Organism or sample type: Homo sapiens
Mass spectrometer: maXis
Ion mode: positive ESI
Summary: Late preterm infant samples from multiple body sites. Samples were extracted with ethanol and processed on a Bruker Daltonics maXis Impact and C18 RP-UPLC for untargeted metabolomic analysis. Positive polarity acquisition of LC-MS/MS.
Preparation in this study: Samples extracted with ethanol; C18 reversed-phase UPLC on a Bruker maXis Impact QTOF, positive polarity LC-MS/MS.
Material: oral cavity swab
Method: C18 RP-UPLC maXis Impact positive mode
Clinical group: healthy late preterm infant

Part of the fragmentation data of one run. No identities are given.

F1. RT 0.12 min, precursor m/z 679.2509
337.105, 53%
338.109, 9%
365.137, 100%
366.141, 24%

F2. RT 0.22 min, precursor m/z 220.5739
95.049, 6%
102.020, 5%
105.036, 13%
116.988, 8%
126.973, 9%
135.001, 8%
144.985, 22%
145.983, 4%
146.982, 6%
153.009, 16%
154.966, 5%
155.009, 6%
162.957, 6%
162.994, 100%
163.994, 25%
164.993, 25%
172.976, 13%
178.999, 6%
181.004, 12%
182.963, 4%
190.988, 56%
191.992, 19%
192.988, 15%
197.011, 17%
199.039, 5%
200.973, 13%
202.974, 5%
215.026, 19%
218.984, 58%

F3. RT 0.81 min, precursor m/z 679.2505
337.106, 54%
338.109, 12%
365.137, 100%
366.139, 22%
367.146, 5%

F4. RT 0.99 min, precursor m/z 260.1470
105.036, 3%
107.085, 5%
109.041, 5%
118.047, 34%
125.095, 15%
127.052, 19%
143.108, 7%
144.062, 18%
144.995, 3%
147.032, 4%
151.071, 8%
159.032, 4%
162.082, 17%
171.086, 100%
172.089, 4%
173.050, 7%
177.045, 4%
180.091, 55%
191.063, 4%
197.015, 3%
199.064, 21%
215.022, 4%
217.076, 60%
218.079, 7%
235.085, 8%

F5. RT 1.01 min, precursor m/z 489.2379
169.017, 4%
171.087, 6%
180.092, 8%
187.028, 11%
199.063, 8%
205.038, 19%
217.076, 15%
223.047, 6%
235.084, 7%
311.117, 30%
312.118, 4%
329.129, 100%
330.130, 17%
331.136, 4%
347.136, 3%

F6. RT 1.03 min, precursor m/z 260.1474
109.041, 10%
118.045, 36%
125.096, 7%
127.052, 12%
143.106, 9%
145.019, 9%
147.033, 7%
159.032, 9%
162.081, 18%
171.086, 100%
173.050, 8%
180.090, 49%
187.029, 8%
191.062, 15%
197.012, 12%
199.065, 19%
217.077, 57%
235.087, 10%

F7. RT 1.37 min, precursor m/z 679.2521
337.106, 54%
338.111, 10%
365.138, 100%
366.141, 24%
367.142, 3%

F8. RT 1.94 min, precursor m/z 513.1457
149.060, 12%
199.026, 22%
201.112, 9%
217.040, 79%
218.042, 6%
235.050, 100%
236.054, 5%
267.056, 8%
285.067, 9%
337.107, 15%
365.138, 10%
371.077, 14%
372.073, 5%
389.092, 6%
391.093, 7%
513.144, 51%

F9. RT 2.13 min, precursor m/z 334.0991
105.034, 26%
149.061, 100%
150.064, 11%

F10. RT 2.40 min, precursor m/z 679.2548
337.107, 54%
338.109, 11%
365.138, 100%
366.144, 28%
367.141, 3%

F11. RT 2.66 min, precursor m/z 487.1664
209.080, 33%
301.076, 100%
302.078, 15%
303.072, 4%

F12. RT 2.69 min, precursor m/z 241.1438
105.035, 29%
106.038, 5%
111.035, 7%
123.081, 8%
126.056, 100%
127.062, 8%
131.085, 5%
133.102, 5%
137.095, 5%
149.097, 7%
165.095, 5%
171.040, 6%
199.062, 5%
215.062, 12%
217.076, 13%
233.069, 10%
241.142, 30%
